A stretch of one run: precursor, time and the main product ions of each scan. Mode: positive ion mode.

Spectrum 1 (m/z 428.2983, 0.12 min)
m=73.0294 h=3
m=88.1137 h=6
m=89.0594 h=1
m=100.1137 h=6
m=102.1298 h=10
m=103.1322 h=1
m=121.0640 h=3
m=165.0877 h=9
m=257.9714 h=2
m=271.1541 h=33
m=277.2089 h=2
m=299.1570 h=6
m=307.8578 h=2
m=307.8938 h=1
m=327.0789 h=2
m=367.9774 h=4
m=383.2697 h=3
m=428.2984 h=100

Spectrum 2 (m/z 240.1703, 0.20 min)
m=73.0267 h=25
m=84.0768 h=6
m=85.0360 h=26
m=89.0563 h=10
m=127.0799 h=59
m=133.0800 h=20
m=139.0766 h=3
m=177.1068 h=4
m=180.9676 h=9
m=195.1137 h=79
m=198.0811 h=9
m=198.1119 h=3
m=205.0975 h=8
m=223.1056 h=100

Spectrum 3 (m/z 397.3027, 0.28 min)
m=59.0609 h=36
m=84.0758 h=9
m=88.1088 h=12
m=98.9727 h=12
m=102.1257 h=12
m=128.9470 h=15
m=130.8853 h=9
m=188.9248 h=9
m=212.9688 h=10
m=214.9155 h=12
m=216.9395 h=100
m=225.1567 h=19
m=230.9769 h=11
m=232.9367 h=28
m=256.9515 h=85
m=258.9268 h=12
m=274.9215 h=19
m=276.9263 h=63
m=277.0016 h=19
m=310.1983 h=9
m=335.0013 h=9
m=336.9746 h=27
m=336.9959 h=9
m=337.0811 h=24
m=338.1758 h=9
m=338.9477 h=50
m=380.1208 h=13
m=397.3025 h=31

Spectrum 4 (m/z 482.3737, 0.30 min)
m=246.8880 h=57
m=258.0043 h=29
m=283.1692 h=100
m=362.6966 h=17
m=420.9946 h=75
m=465.3781 h=79

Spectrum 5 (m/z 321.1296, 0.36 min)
m=96.9218 h=2
m=112.8960 h=9
m=114.8938 h=6
m=122.9233 h=2
m=136.9364 h=8
m=138.9388 h=86
m=139.9393 h=3
m=140.9372 h=33
m=220.8988 h=4
m=220.9413 h=46
m=222.9343 h=10
m=222.9467 h=20
m=222.9757 h=6
m=236.9174 h=9
m=238.8832 h=3
m=238.9094 h=14
m=244.7852 h=3
m=246.7844 h=5
m=321.1295 h=100

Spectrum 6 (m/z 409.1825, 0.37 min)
m=112.8957 h=26
m=114.8937 h=48
m=136.9396 h=22
m=138.9378 h=4
m=210.8733 h=9
m=212.8398 h=3
m=212.8693 h=29
m=212.9719 h=31
m=234.9166 h=14
m=236.9184 h=5
m=308.8501 h=14
m=310.8466 h=100
m=310.9482 h=18
m=409.1832 h=24

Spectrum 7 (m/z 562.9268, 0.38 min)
m=112.8953 h=57
m=136.9398 h=20
m=210.8722 h=10
m=218.9413 h=10
m=234.9160 h=13
m=268.8300 h=33
m=284.8044 h=29
m=284.9645 h=6
m=292.8755 h=95
m=300.9486 h=10
m=308.8508 h=38
m=316.9186 h=11
m=332.8861 h=2
m=366.8072 h=19
m=382.7808 h=9
m=390.8479 h=6
m=398.9186 h=6
m=406.8296 h=2
m=414.8987 h=3
m=464.7024 h=4
m=464.7852 h=100
m=464.9544 h=13
m=480.7622 h=6
m=480.9159 h=8
m=480.9321 h=4
m=488.8078 h=3
m=518.6787 h=2
m=562.9293 h=23

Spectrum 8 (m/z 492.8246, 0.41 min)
m=114.8935 h=7
m=136.9395 h=67
m=212.8411 h=39
m=234.9208 h=10
m=294.8646 h=35
m=296.8718 h=58
m=296.9253 h=46
m=318.9238 h=12
m=392.9189 h=27
m=394.9041 h=100
m=394.9442 h=27
m=492.8234 h=22

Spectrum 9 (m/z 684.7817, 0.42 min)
m=112.8989 h=3
m=123.1143 h=7
m=136.9346 h=10
m=176.8696 h=10
m=210.8671 h=34
m=234.9154 h=12
m=234.9305 h=6
m=292.8734 h=60
m=308.8529 h=14
m=309.2537 h=10
m=316.9076 h=16
m=316.9236 h=5
m=332.8838 h=14
m=390.8429 h=8
m=390.8630 h=12
m=425.1387 h=4
m=488.8210 h=50
m=488.8417 h=32
m=586.7852 h=9
m=586.8090 h=80
m=684.7841 h=100

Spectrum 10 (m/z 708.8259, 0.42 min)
m=136.9399 h=22
m=160.9088 h=5
m=176.8710 h=7
m=218.9392 h=25
m=234.9157 h=75
m=316.9072 h=7
m=316.9215 h=35
m=321.1635 h=5
m=332.8923 h=55
m=414.9013 h=48
m=425.1314 h=18
m=425.1577 h=4
m=430.8758 h=17
m=512.8755 h=100
m=528.8542 h=12
m=610.8539 h=100
m=708.8296 h=67

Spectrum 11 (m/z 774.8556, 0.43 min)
m=112.8955 h=5
m=136.9440 h=12
m=218.9433 h=10
m=234.9082 h=20
m=284.8012 h=8
m=300.9371 h=16
m=308.8471 h=33
m=316.9157 h=54
m=332.9011 h=6
m=334.8990 h=17
m=388.1799 h=34
m=398.2455 h=14
m=425.1265 h=19
m=480.7603 h=36
m=480.9417 h=5
m=496.9106 h=31
m=578.7303 h=100
m=578.8991 h=22
m=594.8579 h=17
m=594.8787 h=6
m=610.8352 h=52
m=676.8829 h=12
m=714.7130 h=12

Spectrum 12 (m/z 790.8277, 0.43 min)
m=316.9191 h=4
m=414.2139 h=99
m=415.2167 h=100
m=416.2211 h=2
m=594.8718 h=3
m=790.8393 h=2

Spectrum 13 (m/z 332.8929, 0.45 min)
m=136.9398 h=83
m=234.1738 h=5
m=234.9168 h=100
m=251.1011 h=4
m=332.8971 h=50

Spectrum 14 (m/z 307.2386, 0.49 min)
m=98.9761 h=1
m=123.1163 h=6
m=174.0884 h=4
m=187.0280 h=5
m=216.1325 h=10
m=234.1461 h=44
m=247.0507 h=2
m=247.1316 h=3
m=307.2372 h=100

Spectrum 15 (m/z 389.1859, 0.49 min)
m=93.0701 h=1
m=105.0714 h=25
m=106.0755 h=10
m=121.0676 h=2
m=122.0667 h=4
m=178.8679 h=1
m=269.1215 h=7
m=307.1735 h=3
m=328.8029 h=3
m=371.1724 h=2
m=389.1873 h=100

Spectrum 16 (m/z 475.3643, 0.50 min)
m=88.1139 h=5
m=100.1125 h=6
m=293.1844 h=2
m=302.1817 h=2
m=376.2587 h=71
m=415.2194 h=2
m=475.3641 h=100

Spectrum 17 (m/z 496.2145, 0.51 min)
m=398.2400 h=12
m=414.2161 h=100
m=436.1948 h=3

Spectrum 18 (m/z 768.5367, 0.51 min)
m=376.2592 h=100
m=393.2863 h=56
m=751.5115 h=11
m=768.5369 h=16

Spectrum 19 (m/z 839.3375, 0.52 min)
m=425.1372 h=27
m=453.1678 h=100
m=463.3633 h=53
m=464.3672 h=40
m=839.3406 h=15

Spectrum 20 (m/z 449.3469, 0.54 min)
m=74.0987 h=9
m=376.2583 h=12
m=387.1847 h=1
m=449.3452 h=100

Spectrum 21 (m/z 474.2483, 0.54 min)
m=59.0625 h=5
m=88.0782 h=11
m=88.1140 h=100
m=281.1425 h=7
m=387.1839 h=8
m=414.1857 h=4
m=414.2099 h=53
m=474.2413 h=69

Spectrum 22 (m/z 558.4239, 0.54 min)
m=117.0946 h=9
m=172.1491 h=7
m=175.1284 h=14
m=182.1891 h=9
m=233.1742 h=2
m=291.2236 h=10
m=541.3878 h=58
m=558.4189 h=100

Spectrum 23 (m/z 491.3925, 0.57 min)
m=116.1440 h=27
m=257.1631 h=28
m=409.1588 h=100
m=431.1502 h=11
m=491.3964 h=62

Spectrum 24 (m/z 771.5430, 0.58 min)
m=376.2575 h=48
m=377.2627 h=100
m=378.2653 h=97
m=379.2696 h=39
m=393.2856 h=23
m=394.2884 h=54
m=395.2912 h=49
m=396.2950 h=23
m=453.1627 h=3
m=753.5213 h=4
m=754.5268 h=20
m=771.5479 h=50

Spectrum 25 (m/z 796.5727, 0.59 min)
m=376.2594 h=32
m=398.2411 h=2
m=409.1660 h=10
m=410.1641 h=11
m=414.2162 h=2
m=421.2414 h=4
m=421.3166 h=100
m=796.5719 h=20

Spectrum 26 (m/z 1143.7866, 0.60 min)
m=376.2595 h=68
m=393.2860 h=100
m=751.5112 h=31
m=768.5368 h=77
m=1143.7887 h=21

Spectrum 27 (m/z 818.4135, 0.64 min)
m=105.0739 h=4
m=119.0809 h=10
m=135.0831 h=15
m=387.1814 h=7
m=404.1953 h=31
m=414.2165 h=15
m=415.2123 h=100
m=432.2208 h=8
m=432.2397 h=31
m=432.2503 h=15

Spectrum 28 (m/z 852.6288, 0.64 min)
m=102.1279 h=6
m=437.1910 h=13
m=438.1959 h=15
m=475.3594 h=4
m=476.3675 h=8
m=477.3782 h=100
m=852.6238 h=20

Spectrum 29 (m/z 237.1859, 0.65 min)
m=58.0677 h=5
m=59.0677 h=1
m=86.0984 h=30
m=87.1014 h=20
m=88.1009 h=4
m=98.9735 h=3
m=163.0363 h=1
m=195.1254 h=2
m=237.1864 h=100

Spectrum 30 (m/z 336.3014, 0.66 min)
m=86.0979 h=14
m=102.1285 h=14
m=235.1800 h=100
m=336.3008 h=4

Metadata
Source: Homo sapiens
Treatment: one hour after acute exercise
Material: subcutaneous adipose tissue
Method: QTOF positive mode
Title: Metabolomics Workbench ST000777 - GNPS - Metabolic Adaptations to Chronic and Acute Exercise in Overweight Adults (ATX-Study) preliminary data
MassIVE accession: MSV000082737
